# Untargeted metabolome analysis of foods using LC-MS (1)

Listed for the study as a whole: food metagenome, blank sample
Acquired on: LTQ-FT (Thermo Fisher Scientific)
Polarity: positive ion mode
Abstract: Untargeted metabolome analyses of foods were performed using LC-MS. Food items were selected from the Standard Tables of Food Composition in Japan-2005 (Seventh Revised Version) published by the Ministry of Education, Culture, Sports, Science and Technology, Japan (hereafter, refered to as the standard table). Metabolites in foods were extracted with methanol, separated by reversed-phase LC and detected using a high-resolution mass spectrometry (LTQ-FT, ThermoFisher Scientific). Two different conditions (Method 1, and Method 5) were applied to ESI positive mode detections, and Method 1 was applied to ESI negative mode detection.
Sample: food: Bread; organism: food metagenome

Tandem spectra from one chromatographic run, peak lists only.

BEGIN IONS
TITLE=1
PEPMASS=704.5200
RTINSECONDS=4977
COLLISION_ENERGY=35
541.4418 999
685.4706 777
542.4455 538
686.6244 216
543.4964 85
694.3513 45
626.6288 43
520.7156 26
643.6789 22
END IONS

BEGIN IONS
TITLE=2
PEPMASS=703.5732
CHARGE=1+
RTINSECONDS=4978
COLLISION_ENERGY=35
541.4426 999
685.6233 606
542.4077 195
364.2125 46
684.6935 30
END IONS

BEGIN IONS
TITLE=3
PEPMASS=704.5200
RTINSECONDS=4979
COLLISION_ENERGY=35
541.4366 999
685.4199 559
542.3803 375
686.4578 177
626.2586 46
627.4060 36
563.6210 32
347.4097 30
364.2576 28
543.9118 26
338.9756 24
END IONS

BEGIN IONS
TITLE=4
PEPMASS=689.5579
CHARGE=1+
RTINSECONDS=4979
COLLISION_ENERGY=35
673.5451 999
672.5674 555
601.7629 105
544.2793 101
332.9238 100
681.7858 88
529.3991 86
411.2219 83
592.3504 68
517.1776 66
418.3209 57
397.1572 56
549.4973 55
647.3345 55
379.3042 52
501.4933 50
610.1959 41
267.2459 39
614.6287 39
356.9479 37
572.6700 34
551.5382 33
END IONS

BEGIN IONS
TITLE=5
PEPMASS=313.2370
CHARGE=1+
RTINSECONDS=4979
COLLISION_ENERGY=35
295.2392 999
277.3456 71
END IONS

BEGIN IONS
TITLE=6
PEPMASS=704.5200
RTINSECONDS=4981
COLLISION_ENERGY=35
541.4631 999
685.4651 834
542.5298 632
686.5005 277
543.4960 50
624.2912 35
525.5071 29
626.4672 26
END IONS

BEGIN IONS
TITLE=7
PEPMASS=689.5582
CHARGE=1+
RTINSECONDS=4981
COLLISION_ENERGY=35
673.7963 999
529.5667 802
544.3242 729
543.1348 469
673.0397 460
614.5325 423
391.2697 378
672.1584 354
473.4200 281
433.3943 217
563.5547 177
396.9856 160
527.3717 146
253.0834 124
406.3212 109
549.0959 109
END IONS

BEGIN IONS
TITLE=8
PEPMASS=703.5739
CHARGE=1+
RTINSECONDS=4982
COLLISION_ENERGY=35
541.4266 999
685.5326 493
542.3939 266
686.6594 75
543.3901 60
END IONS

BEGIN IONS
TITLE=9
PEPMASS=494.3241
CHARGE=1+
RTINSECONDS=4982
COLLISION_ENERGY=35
476.4472 999
477.4157 947
183.9984 272
185.1017 51
END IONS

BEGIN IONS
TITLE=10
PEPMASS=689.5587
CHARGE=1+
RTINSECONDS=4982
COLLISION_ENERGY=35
673.3936 999
672.5249 811
614.4685 215
545.0911 155
543.8187 127
465.0472 123
557.2877 122
452.2090 114
529.4550 97
393.3169 94
357.2065 77
409.2520 67
506.5971 64
473.4362 53
550.6291 53
528.0482 46
668.7591 42
637.4496 41
494.7181 32
645.1420 32
351.0167 29
530.4501 25
END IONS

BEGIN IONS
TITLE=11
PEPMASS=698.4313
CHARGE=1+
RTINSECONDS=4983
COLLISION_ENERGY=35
681.4645 999
340.3013 764
543.5026 750
477.4974 415
357.3426 389
457.6922 325
358.1869 305
571.6890 266
578.4956 258
664.3370 236
316.1496 223
667.1440 217
479.4604 175
471.3284 174
603.0095 171
669.7554 164
698.4319 159
467.4336 137
569.3434 132
650.4543 122
649.6879 117
682.3417 114
END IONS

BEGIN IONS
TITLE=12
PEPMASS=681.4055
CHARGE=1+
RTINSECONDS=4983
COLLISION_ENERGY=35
663.5041 999
631.2285 541
301.1384 439
509.3152 365
567.3552 294
634.3767 241
365.1288 229
212.9787 213
469.3601 204
372.3026 158
348.4032 156
507.3040 149
481.4218 133
491.4266 133
443.1655 126
235.1755 124
452.2599 114
645.3572 98
498.5555 85
620.7480 72
497.4645 46
369.4368 40
END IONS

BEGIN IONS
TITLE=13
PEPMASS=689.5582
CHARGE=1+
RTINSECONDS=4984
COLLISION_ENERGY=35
671.3964 999
561.5499 102
640.2127 68
376.3475 66
551.6564 37
672.0267 31
END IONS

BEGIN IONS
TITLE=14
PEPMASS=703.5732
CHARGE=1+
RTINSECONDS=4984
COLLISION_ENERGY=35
541.4120 999
685.5776 549
542.4373 410
686.5578 114
543.5311 32
623.3858 23
END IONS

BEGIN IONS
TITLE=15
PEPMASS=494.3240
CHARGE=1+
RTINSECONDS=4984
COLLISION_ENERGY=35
476.3736 999
184.0485 216
END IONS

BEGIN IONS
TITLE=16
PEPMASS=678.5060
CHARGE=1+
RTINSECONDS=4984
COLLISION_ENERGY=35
659.6766 999
330.7331 901
496.4066 671
660.4324 664
611.2818 503
478.4073 427
434.3455 293
450.4440 276
598.4544 266
468.4081 261
227.1146 249
642.2766 225
589.8894 195
366.3488 157
530.7166 138
367.1356 127
398.2450 124
422.2969 99
495.8038 75
604.2245 67
END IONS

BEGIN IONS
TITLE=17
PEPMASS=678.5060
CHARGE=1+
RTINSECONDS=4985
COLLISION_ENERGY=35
422.3712 999
661.4193 756
468.2009 660
449.8789 521
440.0749 452
333.1304 433
538.0601 413
509.5273 208
478.3767 201
547.4263 198
496.5856 177
497.5873 165
270.9870 153
479.7905 135
563.6609 99
495.2966 81
361.0613 74
END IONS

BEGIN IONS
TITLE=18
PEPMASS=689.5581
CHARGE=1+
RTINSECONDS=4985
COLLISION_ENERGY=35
671.4871 999
429.6725 52
680.0362 52
655.5496 39
614.7676 36
612.4550 35
564.5237 24
618.1676 21
END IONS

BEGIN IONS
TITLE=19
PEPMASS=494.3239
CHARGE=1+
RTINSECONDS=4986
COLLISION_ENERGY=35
476.4394 999
183.9980 221
END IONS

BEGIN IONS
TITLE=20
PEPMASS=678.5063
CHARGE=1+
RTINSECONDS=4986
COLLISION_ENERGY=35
468.4549 999
659.9016 874
351.4072 344
364.3502 307
422.2094 301
537.4023 237
500.9858 236
549.2275 226
493.1495 177
421.1553 139
564.4929 131
415.4507 123
440.3000 93
END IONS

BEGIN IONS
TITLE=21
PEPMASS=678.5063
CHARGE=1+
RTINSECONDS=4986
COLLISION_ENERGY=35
349.3156 999
496.5632 758
451.5175 707
552.1298 605
478.3642 547
537.3999 491
662.0617 484
440.5000 417
422.3907 406
468.3423 314
661.2571 312
479.5574 311
577.3904 238
350.9699 195
427.3041 155
551.4783 149
531.8470 139
353.1022 139
549.0861 139
END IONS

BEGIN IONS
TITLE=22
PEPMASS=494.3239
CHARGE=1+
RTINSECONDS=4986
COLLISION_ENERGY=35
477.3892 999
476.4104 493
184.0308 252
184.9719 42
END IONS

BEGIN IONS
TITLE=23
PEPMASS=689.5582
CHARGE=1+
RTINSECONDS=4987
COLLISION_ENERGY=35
671.5792 999
612.2431 36
656.3417 30
514.7150 29
450.2141 27
670.0259 21
END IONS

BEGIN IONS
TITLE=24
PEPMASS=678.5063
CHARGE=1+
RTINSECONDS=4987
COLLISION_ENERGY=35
659.9412 999
660.6191 781
440.4104 483
422.2274 401
450.3163 342
560.3388 339
591.5156 332
496.1270 285
571.2183 246
497.5940 240
646.4739 233
421.2432 201
537.3065 134
429.1442 133
459.1890 119
378.2980 104
468.3923 100
631.5379 88
339.2830 80
575.5805 74
551.6376 49
235.2031 43
END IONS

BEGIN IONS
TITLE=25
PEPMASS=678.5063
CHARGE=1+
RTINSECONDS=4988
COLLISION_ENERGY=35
422.2380 999
496.3343 543
660.7900 398
450.3876 382
661.5058 322
644.9662 287
537.5765 215
423.2926 197
497.4051 190
643.4006 179
538.8533 172
448.3336 144
440.1099 138
257.2747 106
368.9511 91
538.1945 84
550.3365 75
349.0634 74
597.4138 74
441.1937 73
351.1986 59
519.4135 53
END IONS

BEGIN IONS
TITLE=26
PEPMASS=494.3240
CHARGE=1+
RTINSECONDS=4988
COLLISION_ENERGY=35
477.3874 999
476.4174 534
184.0038 269
185.0653 34
END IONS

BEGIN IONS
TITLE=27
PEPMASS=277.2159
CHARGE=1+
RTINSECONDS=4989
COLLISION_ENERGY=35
149.1046 999
259.3118 944
135.0291 693
163.1002 628
241.1843 584
221.1591 438
235.1881 385
121.0499 322
181.1091 309
195.0521 308
231.1573 206
161.1770 183
177.0754 172
213.2415 171
207.0800 166
217.2572 142
175.1145 136
147.0720 131
185.1992 129
107.0548 123
159.0279 105
167.0773 91
END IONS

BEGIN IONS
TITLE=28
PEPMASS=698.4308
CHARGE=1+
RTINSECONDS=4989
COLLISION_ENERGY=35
358.2222 999
681.7913 710
663.3349 692
655.6088 356
357.3598 296
639.5267 272
615.6352 265
520.1428 237
680.8506 230
619.4766 220
565.8816 213
500.7835 209
514.7040 205
518.4392 200
640.7512 199
599.7696 192
340.3381 177
510.8394 167
638.0114 166
495.3884 159
489.2876 153
590.8264 145
END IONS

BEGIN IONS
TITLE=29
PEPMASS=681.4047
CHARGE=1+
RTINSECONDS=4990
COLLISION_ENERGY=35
621.5656 999
663.4574 925
645.5588 625
635.1366 542
643.1821 439
570.3825 389
515.5989 318
493.3931 294
333.3152 263
563.4902 259
436.4247 245
521.3885 232
445.2673 231
619.3781 229
377.6671 194
537.7064 190
510.2559 179
622.6028 161
590.9736 128
371.3329 125
480.4039 124
453.3922 89
END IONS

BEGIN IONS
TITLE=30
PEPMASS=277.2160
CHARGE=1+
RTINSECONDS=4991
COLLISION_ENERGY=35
149.0225 999
259.2329 706
241.1774 639
134.9825 613
235.2354 424
163.0899 395
221.1668 322
121.0590 282
195.1491 279
231.1594 257
181.0116 237
207.1989 184
161.1394 147
213.1523 144
177.1244 127
92.9590 126
217.2163 126
146.9567 120
193.1025 115
199.1183 110
107.0603 108
185.0742 97
END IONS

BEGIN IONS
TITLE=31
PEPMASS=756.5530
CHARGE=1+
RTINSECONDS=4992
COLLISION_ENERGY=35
739.1367 999
496.2954 888
697.4345 431
698.2831 384
613.5569 197
465.5638 191
573.4380 191
667.8236 131
669.5826 125
262.1786 61
END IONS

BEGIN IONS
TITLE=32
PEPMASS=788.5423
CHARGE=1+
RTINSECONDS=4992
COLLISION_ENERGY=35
603.6711 999
602.9175 240
690.3436 23
END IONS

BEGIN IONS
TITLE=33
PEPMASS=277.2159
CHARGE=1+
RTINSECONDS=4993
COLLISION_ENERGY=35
148.9906 999
259.2106 684
134.9984 652
163.1047 476
241.2158 412
195.1176 328
235.1305 325
120.9696 257
221.1440 225
231.2083 218
207.1743 205
161.1930 204
177.0834 150
175.1367 150
147.1231 135
181.1197 135
106.9404 110
189.0873 104
213.1499 100
217.1603 94
133.1185 85
199.1403 82
END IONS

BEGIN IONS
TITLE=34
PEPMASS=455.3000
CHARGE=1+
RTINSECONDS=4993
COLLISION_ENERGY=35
313.3033 999
314.3607 706
436.2876 67
437.2814 60
END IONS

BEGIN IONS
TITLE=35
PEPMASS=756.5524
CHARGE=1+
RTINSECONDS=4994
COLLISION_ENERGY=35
719.4332 999
574.6562 602
721.2975 409
571.6854 277
739.2369 273
478.5584 269
557.6477 237
722.4380 222
601.7882 215
501.3658 198
616.5940 177
262.0529 159
737.4034 145
587.2016 134
479.1700 129
634.5623 74
496.6805 74
518.3026 74
387.0892 61
END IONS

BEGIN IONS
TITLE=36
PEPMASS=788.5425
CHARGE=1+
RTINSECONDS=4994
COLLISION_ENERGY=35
603.5731 999
602.8554 134
END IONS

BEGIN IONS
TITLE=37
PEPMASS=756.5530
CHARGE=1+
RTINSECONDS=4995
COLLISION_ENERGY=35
592.4921 999
719.3293 877
739.5447 789
500.4554 544
574.6504 415
518.2345 299
475.2491 235
669.5385 232
521.3969 229
595.5513 141
479.2469 135
689.5127 101
529.5143 92
496.4782 92
261.9886 83
END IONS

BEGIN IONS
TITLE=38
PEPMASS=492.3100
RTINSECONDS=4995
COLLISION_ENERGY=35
474.2340 999
337.3674 807
END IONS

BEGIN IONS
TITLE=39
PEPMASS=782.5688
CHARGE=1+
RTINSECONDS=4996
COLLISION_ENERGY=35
764.7110 999
441.6668 562
263.1746 538
627.6294 396
334.2560 368
641.5247 339
518.3240 170
603.3439 157
340.9928 144
522.2045 132
622.5105 116
551.2397 116
604.5069 109
293.1207 98
259.0524 75
END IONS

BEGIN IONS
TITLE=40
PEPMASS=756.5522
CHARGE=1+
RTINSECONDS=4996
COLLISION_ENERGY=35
261.9924 999
713.5195 492
729.5830 366
547.4749 359
288.0961 354
609.5546 340
615.4772 331
310.0374 297
500.6767 262
738.5299 243
675.5975 231
640.8482 196
517.7357 196
441.1908 192
478.3011 181
673.5866 151
614.7401 140
455.1885 95
496.2438 63
END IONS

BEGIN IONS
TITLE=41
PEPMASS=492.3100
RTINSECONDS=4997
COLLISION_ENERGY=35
474.2459 999
337.2994 809
END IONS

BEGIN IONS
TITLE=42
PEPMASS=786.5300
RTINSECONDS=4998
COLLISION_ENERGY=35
601.4792 999
768.2057 27
END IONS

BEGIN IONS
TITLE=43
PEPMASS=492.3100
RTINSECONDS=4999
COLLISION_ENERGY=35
474.2118 999
337.3181 812
END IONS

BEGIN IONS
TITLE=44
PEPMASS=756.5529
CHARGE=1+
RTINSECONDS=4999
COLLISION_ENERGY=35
697.6212 999
496.8743 982
454.3881 966
575.7923 773
261.8506 699
403.7277 691
367.4376 608
210.9254 545
698.7620 461
738.6633 435
614.6979 431
625.2280 424
500.3392 414
555.0176 376
630.9255 369
563.3859 309
473.6674 258
586.3883 244
615.4878 148
538.2166 129
END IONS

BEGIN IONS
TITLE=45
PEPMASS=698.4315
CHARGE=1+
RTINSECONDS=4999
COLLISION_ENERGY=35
518.8179 999
339.2697 784
357.1823 699
679.7563 556
663.3705 555
674.7379 500
688.9511 426
681.3078 396
460.0973 393
583.4434 313
501.4251 312
352.1457 232
454.6768 230
528.5149 225
645.5743 185
325.0632 176
680.6077 172
395.4427 171
441.2065 171
670.9407 151
566.5960 131
576.1721 130
END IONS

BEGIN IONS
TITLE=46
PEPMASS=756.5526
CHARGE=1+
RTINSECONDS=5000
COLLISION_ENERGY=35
614.5904 999
478.7538 770
603.3665 678
576.1038 647
738.7164 500
496.4978 436
615.6968 388
336.2995 369
720.6345 362
716.6337 310
547.8208 302
689.7543 243
737.1006 240
500.4268 199
598.1620 187
281.2963 124
437.0961 108
676.0955 83
434.8588 68
382.7214 63
613.5608 60
439.4622 60
END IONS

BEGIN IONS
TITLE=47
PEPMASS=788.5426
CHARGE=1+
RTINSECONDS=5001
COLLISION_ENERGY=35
604.5721 999
603.5515 243
771.5764 38
END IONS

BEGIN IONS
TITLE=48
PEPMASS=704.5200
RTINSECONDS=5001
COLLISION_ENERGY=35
685.5102 999
541.5771 422
686.6127 197
542.4508 158
626.1811 44
477.8977 34
522.1905 31
576.1507 21
465.2977 21
657.5596 20
END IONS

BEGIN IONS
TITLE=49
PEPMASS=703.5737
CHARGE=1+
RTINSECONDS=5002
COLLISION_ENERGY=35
685.6950 999
685.0803 551
541.5740 503
364.3781 181
365.2342 108
270.2153 53
438.4554 46
434.3589 45
542.5601 34
END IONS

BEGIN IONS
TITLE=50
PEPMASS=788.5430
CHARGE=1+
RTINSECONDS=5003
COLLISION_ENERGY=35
604.5875 999
603.5579 670
772.7369 33
771.4832 29
END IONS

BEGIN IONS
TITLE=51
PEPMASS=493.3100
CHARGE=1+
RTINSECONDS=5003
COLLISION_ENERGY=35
475.2417 999
338.3527 795
474.2426 733
337.2906 720
249.0697 22
END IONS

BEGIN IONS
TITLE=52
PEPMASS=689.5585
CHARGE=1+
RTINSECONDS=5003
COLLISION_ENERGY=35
673.2978 999
682.8363 309
655.4124 255
406.9939 217
609.7128 187
303.2599 158
387.2484 127
613.5057 126
527.5203 124
281.0448 75
631.4199 56
END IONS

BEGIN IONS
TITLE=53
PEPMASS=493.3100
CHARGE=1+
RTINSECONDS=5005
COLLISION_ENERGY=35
337.3331 999
474.2384 938
475.2288 904
338.3671 777
155.9499 32
END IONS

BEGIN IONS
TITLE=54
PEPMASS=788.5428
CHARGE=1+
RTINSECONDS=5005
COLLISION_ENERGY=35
604.6481 999
603.6380 412
602.8718 61
648.2103 24
444.2736 24
772.3887 21
END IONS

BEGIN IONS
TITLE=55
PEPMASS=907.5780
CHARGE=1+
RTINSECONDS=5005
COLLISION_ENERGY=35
454.1564 999
313.2411 437
436.0383 29
761.6977 23
END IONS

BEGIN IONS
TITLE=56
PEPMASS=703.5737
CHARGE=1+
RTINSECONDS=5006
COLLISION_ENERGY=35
685.5366 999
686.4975 288
541.4907 146
542.6114 106
626.4341 84
280.1318 50
506.7959 40
523.5681 40
502.4515 37
664.3494 37
543.6481 31
END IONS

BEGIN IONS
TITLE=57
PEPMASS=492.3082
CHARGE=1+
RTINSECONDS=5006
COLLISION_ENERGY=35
474.2317 999
337.2845 952
475.2369 849
338.3851 793
156.0670 24
END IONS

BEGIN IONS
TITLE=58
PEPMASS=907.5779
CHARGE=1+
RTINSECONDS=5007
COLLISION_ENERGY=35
454.0949 999
313.3352 500
436.0607 28
END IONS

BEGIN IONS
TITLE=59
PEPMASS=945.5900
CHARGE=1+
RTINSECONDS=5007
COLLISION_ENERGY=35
492.3758 999
823.5939 176
927.5052 39
337.2826 38
474.0176 35
841.2744 23
493.4371 20
END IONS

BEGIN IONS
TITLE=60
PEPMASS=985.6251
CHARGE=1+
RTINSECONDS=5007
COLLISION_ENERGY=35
494.5046 999
492.2488 401
493.2505 122
476.4508 94
655.5491 78
724.3284 72
966.8285 67
417.3445 56
474.3250 55
759.4022 48
419.1353 48
754.9026 42
909.6978 37
337.1720 33
644.6252 30
338.3190 29
475.5774 23
END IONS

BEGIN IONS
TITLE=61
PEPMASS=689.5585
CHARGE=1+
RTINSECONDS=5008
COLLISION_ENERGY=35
671.4283 999
612.2873 72
376.4277 41
506.4301 24
679.9737 24
END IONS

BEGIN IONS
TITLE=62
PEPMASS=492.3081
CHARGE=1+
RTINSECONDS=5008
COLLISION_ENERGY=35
476.4184 999
475.2803 203
183.9944 184
338.3398 93
337.3394 25
339.3390 22
END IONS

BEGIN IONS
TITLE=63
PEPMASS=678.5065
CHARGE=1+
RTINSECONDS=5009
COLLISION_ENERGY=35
660.4354 999
496.4210 959
261.0016 627
661.7094 601
515.4883 518
632.0432 475
606.3189 465
635.6118 433
643.4777 407
478.6659 378
659.6474 376
565.5745 345
559.3482 269
450.5356 213
END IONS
